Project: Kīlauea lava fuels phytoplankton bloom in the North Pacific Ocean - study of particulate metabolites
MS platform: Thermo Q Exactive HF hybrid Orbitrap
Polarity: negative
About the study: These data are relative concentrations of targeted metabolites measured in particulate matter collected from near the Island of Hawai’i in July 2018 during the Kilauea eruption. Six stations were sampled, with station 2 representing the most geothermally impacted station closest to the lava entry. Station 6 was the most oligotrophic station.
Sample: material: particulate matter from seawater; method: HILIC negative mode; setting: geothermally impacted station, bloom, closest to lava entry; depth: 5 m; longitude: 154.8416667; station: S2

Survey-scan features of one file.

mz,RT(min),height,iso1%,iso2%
63.9996,17.82,9.3e4,-,-
193.9730,17.82,5.6e4,-,-
173.1038,17.85,3.0e5,-,-
218.9697,17.85,7.7e4,-,-
131.0817,17.86,1.3e5,-,-
283.6297,17.86,9.0e4,-,-
199.1699,17.86,6.6e4,-,-
89.0232,17.86,6.3e4,-,-
236.8707,17.88,7.6e4,-,-
190.9183,17.90,1.1e5,-,-
98.0236,17.96,8.6e4,-,-
161.9794,17.96,5.8e4,-,-
60.8695,17.97,3.7e5,-,-
61.0097,17.97,1.1e5,-,-
60.9739,17.97,1.1e5,-,-
129.0548,17.97,6.0e4,-,-
117.0183,17.99,8.0e4,-,-
250.9226,18.00,9.8e4,-,-
193.9730,18.02,5.6e4,-,-
109.0397,18.03,3.7e5,-,-
91.0290,18.03,2.5e5,-,-
112.9846,18.05,9.8e4,-,-
234.9473,18.05,7.3e4,-,-
211.2819,18.05,6.3e4,-,-
60.9791,18.07,9.1e4,-,-
258.9112,18.07,5.8e4,-,-
228.0701,18.08,1.1e5,-,-
129.0547,18.10,8.1e4,-,-
212.8724,18.10,6.8e4,-,-
284.2682,18.10,6.6e4,-,-
85.0283,18.10,6.3e4,-,-
60.8694,18.13,3.9e5,-,-
214.0818,18.13,2.3e5,-,-
234.8722,18.16,1.1e5,-,-
161.9795,18.17,7.3e4,-,-
256.2367,18.19,1.1e5,-,-
164.9388,18.19,1.1e5,-,-
184.0069,18.19,1.1e5,-,-
120.0559,18.19,9.2e4,-,-
218.9697,18.19,8.7e4,-,-
162.8928,18.20,5.6e4,-,-
98.9548,18.22,1.5e5,-,-
263.9121,18.25,1.3e5,-,-
560.8775,18.25,9.2e4,-,-
61.0270,18.27,2.2e5,-,-
92.0495,18.27,1.6e5,-,-
111.0190,18.27,6.1e4,-,-
61.0092,18.28,1.2e5,-,-
156.9959,18.28,5.7e4,-,-
87.0440,18.30,1.9e5,-,-
60.9475,18.30,1.8e5,-,-
234.8723,18.30,1.0e5,-,-
98.0237,18.31,1.1e5,-,-
212.8725,18.31,6.6e4,-,-
145.0512,18.34,3.2e5,-,-
132.0558,18.34,3.1e5,-,-
68.0129,18.34,2.1e5,-,-
65.0132,18.34,2.0e5,-,-
92.0243,18.34,1.9e5,-,-
148.0510,18.34,1.6e5,-,-
118.0402,18.34,1.3e5,-,-
122.0350,18.34,1.2e5,-,-
162.9762,18.34,1.1e5,-,-
88.0029,18.34,9.1e4,-,-
81.0446,18.34,8.6e4,-,-
161.9794,18.34,7.4e4,-,-
61.0090,18.36,1.1e5,-,-
133.0174,18.37,9.8e4,-,-
117.0183,18.37,7.1e4,-,-
258.9112,18.39,9.2e4,-,-
60.9671,18.40,2.1e5,-,-
227.7315,18.40,1.0e5,-,-
310.8979,18.40,5.8e4,-,-
60.9788,18.42,9.4e4,-,-
191.9753,18.43,2.0e5,-,-
174.9406,18.43,1.4e5,-,-
560.8762,18.43,6.5e4,-,-
87.0076,18.43,6.0e4,-,-
60.9568,18.45,2.2e5,-,-
61.0051,18.45,1.1e5,-,-
60.9740,18.45,1.1e5,-,-
166.9516,18.45,8.3e4,-,-
125.8991,18.47,3.0e5,-,-
61.0270,18.47,1.9e5,-,-
61.0098,18.47,1.1e5,-,-
116.9335,18.48,2.4e5,-,-
238.8701,18.50,1.1e5,-,-
228.9273,18.50,1.1e5,-,-
98.9658,18.50,9.2e4,-,-
109.0397,18.51,2.9e5,-,-
60.8695,18.53,3.3e5,-,-
171.1384,18.53,9.6e4,-,-
136.9392,18.53,8.6e4,-,-
239.8713,18.53,6.1e4,-,-
112.9846,18.56,1.2e5,-,-
95.9791,18.56,9.6e4,-,-
222.9300,18.57,1.7e5,-,-
237.8715,18.57,1.0e5,-,-
162.9762,18.57,9.8e4,-,-
114.9352,18.59,3.8e5,-,-
150.9587,18.59,1.8e5,-,-
88.0029,18.60,7.9e4,-,-
141.0006,18.62,1.6e5,-,-
61.0037,18.62,1.6e5,-,-
109.0397,18.63,3.8e5,-,-
132.0558,18.63,3.1e5,-,-
91.0290,18.63,2.2e5,-,-
121.0510,18.63,2.1e5,-,-
145.0512,18.63,1.9e5,-,-
131.0354,18.63,1.7e5,-,-
120.0558,18.63,1.6e5,-,-
92.0243,18.63,1.5e5,-,-
136.0508,18.63,1.2e5,-,-
98.0237,18.63,7.2e4,-,-
61.0169,18.65,3.8e5,-,-
60.8695,18.65,3.6e5,-,-
135.9818,18.65,6.2e4,-,-
60.9672,18.66,2.5e5,-,-
214.8326,18.66,1.2e5,-,-
263.9120,18.66,1.2e5,-,-
560.8769,18.68,8.1e4,-,-
60.9665,18.70,2.0e5,-,-
139.9372,18.70,7.8e4,-,-
346.8723,18.71,3.3e5,-,-
214.0813,18.71,2.0e5,-,-
61.0359,18.71,1.8e5,-,-
136.9392,18.71,1.1e5,-,-
270.0662,18.71,7.7e4,-,-
233.1546,18.71,7.3e4,-,-
98.9548,18.71,4.8e4,-,-
218.9698,18.73,8.9e4,-,-
134.9596,18.74,6.3e4,-,-
60.9572,18.76,1.6e5,-,-
138.9135,18.76,7.1e4,-,-
193.9729,18.76,6.9e4,-,-
242.8734,18.76,6.4e4,-,-
61.0099,18.77,1.4e5,-,-
224.8777,18.77,9.0e4,-,-
234.8722,18.77,8.5e4,-,-
68.0130,18.79,1.8e5,-,-
82.0287,18.79,1.4e5,-,-
122.0349,18.79,7.4e4,-,-
83.0239,18.80,3.5e5,-,-
190.9183,18.80,1.1e5,-,-
92.9588,18.80,9.6e4,-,-
156.9958,18.80,8.0e4,-,-
161.9795,18.80,7.5e4,-,-
166.9518,18.80,5.3e4,-,-
148.0508,18.82,9.4e4,-,-
60.8695,18.85,3.6e5,-,-
61.0271,18.85,2.0e5,-,-
109.0397,18.86,2.8e5,-,-
172.9763,18.86,7.4e4,-,-
133.0174,18.88,7.8e4,-,-
118.9412,18.91,2.2e5,-,-
227.7366,18.91,8.6e4,-,-
88.0029,18.93,9.9e4,-,-
98.9658,18.93,8.2e4,-,-
138.9313,18.94,8.1e4,-,-
234.8723,18.96,8.8e4,-,-
184.0069,18.96,7.7e4,-,-
134.9597,18.96,7.1e4,-,-
263.9125,18.96,5.7e4,-,-
158.9247,18.97,1.6e5,-,-
227.7340,18.97,1.4e5,-,-
256.2364,18.97,8.5e4,-,-
136.9392,19.00,8.7e4,-,-
87.0076,19.02,5.3e4,-,-
109.0397,19.03,3.3e5,-,-
60.9738,19.03,1.3e5,-,-
145.0511,19.03,1.2e5,-,-
270.0662,19.03,7.9e4,-,-
98.0236,19.03,7.2e4,-,-
169.1229,19.03,5.1e4,-,-
60.9798,19.08,1.2e5,-,-
166.9517,19.08,1.0e5,-,-
228.9271,19.08,9.5e4,-,-
171.1385,19.08,9.1e4,-,-
237.8714,19.08,6.8e4,-,-
283.6297,19.11,8.9e4,-,-
135.9818,19.14,7.7e4,-,-
87.0076,19.16,8.6e4,-,-
348.8701,19.19,2.3e5,-,-
60.9668,19.19,1.9e5,-,-
148.1125,19.19,4.9e4,-,-
256.2366,19.20,9.8e4,-,-
250.9630,19.20,6.3e4,-,-
61.0102,19.22,1.2e5,-,-
98.0236,19.23,8.9e4,-,-
112.9846,19.23,8.7e4,-,-
129.0548,19.23,7.9e4,-,-
355.8823,19.23,7.3e4,-,-
250.9230,19.23,6.6e4,-,-
227.7370,19.25,1.3e5,-,-
311.8976,19.25,1.1e5,-,-
234.8722,19.25,1.0e5,-,-
60.9740,19.28,1.5e5,-,-
139.9372,19.28,7.2e4,-,-
60.8695,19.30,3.8e5,-,-
237.8714,19.30,9.0e4,-,-
319.3876,19.30,6.8e4,-,-
60.9475,19.31,1.9e5,-,-
162.9761,19.34,9.9e4,-,-
560.8770,19.34,9.4e4,-,-
135.9816,19.34,6.8e4,-,-
249.9707,19.36,9.2e4,-,-
136.9391,19.36,8.0e4,-,-
214.0807,19.37,2.4e5,-,-
218.9697,19.37,8.8e4,-,-
95.9791,19.37,7.1e4,-,-
129.0549,19.37,6.0e4,-,-
171.1384,19.39,9.8e4,-,-
238.8701,19.39,8.9e4,-,-
61.0094,19.40,1.3e5,-,-
125.8992,19.42,3.1e5,-,-
311.8977,19.42,1.2e5,-,-
133.0174,19.42,7.4e4,-,-
224.8776,19.43,7.9e4,-,-
155.9997,19.45,1.6e5,-,-
87.0076,19.47,6.8e4,-,-
83.0239,19.48,3.6e5,-,-
109.0397,19.50,2.8e5,-,-
68.0129,19.50,1.3e5,-,-
96.9764,19.50,8.7e4,-,-
60.9673,19.51,2.2e5,-,-
270.0661,19.51,6.8e4,-,-
61.0098,19.53,1.4e5,-,-
95.9791,19.53,7.2e4,-,-
60.8695,19.54,2.8e5,-,-
212.8345,19.57,1.1e5,-,-
306.3974,19.57,5.0e4,-,-
135.9817,19.59,7.9e4,-,-
61.0269,19.60,2.1e5,-,-
131.0354,19.60,2.1e5,-,-
121.0510,19.60,1.7e5,-,-
171.0668,19.60,1.1e5,-,-
60.9744,19.62,8.9e4,-,-
560.8758,19.62,6.4e4,-,-
60.8695,19.63,3.0e5,-,-
61.0098,19.63,1.5e5,-,-
60.9787,19.63,1.3e5,-,-
60.9739,19.63,1.3e5,-,-
61.0085,19.63,9.3e4,-,-
117.0183,19.65,5.8e4,-,-
258.9114,19.67,9.6e4,-,-
311.3986,19.67,8.1e4,-,-
136.0507,19.68,1.2e5,-,-
140.9647,19.71,1.3e5,-,-
95.9791,19.71,8.2e4,-,-
171.1384,19.73,8.9e4,-,-
178.9149,19.76,9.6e4,-,-
60.9567,19.77,2.2e5,-,-
138.0188,19.77,8.9e4,-,-
61.0032,19.79,1.6e5,-,-
98.0236,19.80,1.3e5,-,-
237.1249,19.82,7.7e4,-,-
210.0593,19.83,1.8e5,-,-
227.7323,19.83,1.5e5,-,-
129.0912,19.83,1.2e5,-,-
145.0512,19.85,3.1e5,-,-
132.0558,19.85,3.0e5,-,-
92.0243,19.85,1.8e5,-,-
121.0510,19.85,1.7e5,-,-
134.0351,19.85,1.5e5,-,-
118.0401,19.85,1.2e5,-,-
91.0290,19.87,3.1e5,-,-
61.0170,19.88,3.2e5,-,-
134.9597,19.90,7.1e4,-,-
212.8724,19.90,6.7e4,-,-
139.9372,19.91,6.4e4,-,-
186.9330,19.91,6.3e4,-,-
115.0390,19.94,1.5e5,-,-
237.8714,19.94,1.0e5,-,-
256.2366,19.96,8.5e4,-,-
60.9737,19.97,1.3e5,-,-
134.0350,19.99,8.9e4,-,-
135.9817,19.99,8.4e4,-,-
131.0353,20.02,9.7e4,-,-
263.9121,20.02,9.1e4,-,-
250.9226,20.02,8.5e4,-,-
236.8707,20.02,6.5e4,-,-
87.0076,20.02,5.9e4,-,-
121.0509,20.03,1.3e5,-,-
61.0097,20.03,1.2e5,-,-
238.8701,20.03,9.3e4,-,-
68.0129,20.05,1.3e5,-,-
139.9372,20.05,1.1e5,-,-
328.9061,20.05,6.5e4,-,-
234.9476,20.07,7.7e4,-,-
239.8715,20.07,6.5e4,-,-
61.0030,20.13,2.1e5,-,-
134.9596,20.13,6.1e4,-,-
560.8764,20.14,9.2e4,-,-
250.9631,20.14,8.5e4,-,-
61.0269,20.16,2.3e5,-,-
283.6297,20.16,8.9e4,-,-
92.9588,20.16,8.3e4,-,-
95.9791,20.17,9.3e4,-,-
138.9136,20.17,6.3e4,-,-
60.9673,20.19,1.4e5,-,-
218.9697,20.19,1.2e5,-,-
172.9763,20.19,9.1e4,-,-
249.9707,20.22,9.6e4,-,-
63.9996,20.22,8.0e4,-,-
60.8694,20.23,3.6e5,-,-
214.0802,20.27,2.5e5,-,-
135.9818,20.27,8.5e4,-,-
112.9846,20.30,9.5e4,-,-
186.9327,20.30,5.7e4,-,-
65.0132,20.31,9.4e4,-,-
145.0511,20.33,1.9e5,-,-
92.0243,20.33,1.5e5,-,-
61.0094,20.33,1.3e5,-,-
121.0509,20.33,1.3e5,-,-
98.0237,20.33,1.2e5,-,-
82.0287,20.33,1.1e5,-,-
224.8777,20.36,1.1e5,-,-
194.9056,20.36,7.8e4,-,-
125.8991,20.37,3.0e5,-,-
61.0094,20.37,1.4e5,-,-
88.0029,20.37,5.9e4,-,-
114.9352,20.40,3.8e5,-,-
283.6296,20.40,7.6e4,-,-
61.9981,20.42,1.5e5,-,-
60.9573,20.43,1.7e5,-,-
208.9497,20.43,1.4e5,-,-
166.9516,20.43,7.8e4,-,-
171.1385,20.45,1.0e5,-,-
60.8695,20.48,2.5e5,-,-
139.9372,20.50,9.1e4,-,-
326.8759,20.50,7.3e4,-,-
118.9653,20.53,2.3e5,-,-
99.9247,20.53,1.1e5,-,-
228.0700,20.53,7.8e4,-,-
214.0808,20.54,2.4e5,-,-
103.9885,20.54,1.8e5,-,-
141.0006,20.54,1.5e5,-,-
172.9762,20.54,6.6e4,-,-
136.0508,20.56,1.7e5,-,-
60.9673,20.56,1.7e5,-,-
92.0243,20.56,1.6e5,-,-
122.0350,20.56,1.5e5,-,-
134.0350,20.56,1.3e5,-,-
112.9846,20.56,8.8e4,-,-
237.8715,20.56,8.6e4,-,-
250.9228,20.56,8.3e4,-,-
82.0287,20.57,8.6e4,-,-
227.7322,20.59,1.3e5,-,-
355.8824,20.59,6.8e4,-,-
164.9388,20.62,1.1e5,-,-
176.9563,20.63,2.3e5,-,-
129.0548,20.65,7.5e4,-,-
283.6298,20.65,5.7e4,-,-
60.9567,20.67,2.3e5,-,-
60.9735,20.67,1.6e5,-,-
87.0076,20.67,7.9e4,-,-
60.8694,20.68,3.8e5,-,-
60.9746,20.70,1.2e5,-,-
212.8345,20.70,8.6e4,-,-
61.0036,20.71,1.5e5,-,-
60.9796,20.71,1.1e5,-,-
234.8722,20.71,1.1e5,-,-
88.0029,20.71,6.5e4,-,-
132.0558,20.74,3.7e5,-,-
145.0512,20.74,3.6e5,-,-
91.0290,20.74,3.2e5,-,-
122.0350,20.74,2.9e5,-,-
148.0508,20.74,2.9e5,-,-
134.0351,20.74,2.7e5,-,-
136.0508,20.74,2.5e5,-,-
92.0244,20.74,2.1e5,-,-
118.0401,20.74,1.8e5,-,-
120.0557,20.74,1.5e5,-,-
98.0237,20.74,1.3e5,-,-
114.9352,20.76,3.9e5,-,-
134.9597,20.76,6.4e4,-,-
95.9792,20.76,6.3e4,-,-
326.8752,20.77,7.7e4,-,-
194.9055,20.77,6.6e4,-,-
89.0233,20.77,6.6e4,-,-
92.9588,20.79,9.0e4,-,-
238.8702,20.79,8.5e4,-,-
250.9224,20.80,7.0e4,-,-
152.0347,20.80,6.8e4,-,-
172.9762,20.80,5.8e4,-,-
149.9619,20.83,1.6e5,-,-
139.9372,20.83,7.9e4,-,-
60.9571,20.85,1.8e5,-,-
105.0447,20.85,1.2e5,-,-
249.9707,20.87,7.5e4,-,-
207.9532,20.88,1.2e5,-,-
256.2366,20.88,8.6e4,-,-
160.9786,20.91,2.8e5,-,-
60.9665,20.91,2.1e5,-,-
104.9852,20.91,2.0e5,-,-
107.9331,20.91,1.3e5,-,-
227.7337,20.91,1.2e5,-,-
161.9794,20.91,1.1e5,-,-
61.0271,20.93,2.3e5,-,-
227.7361,20.93,1.5e5,-,-
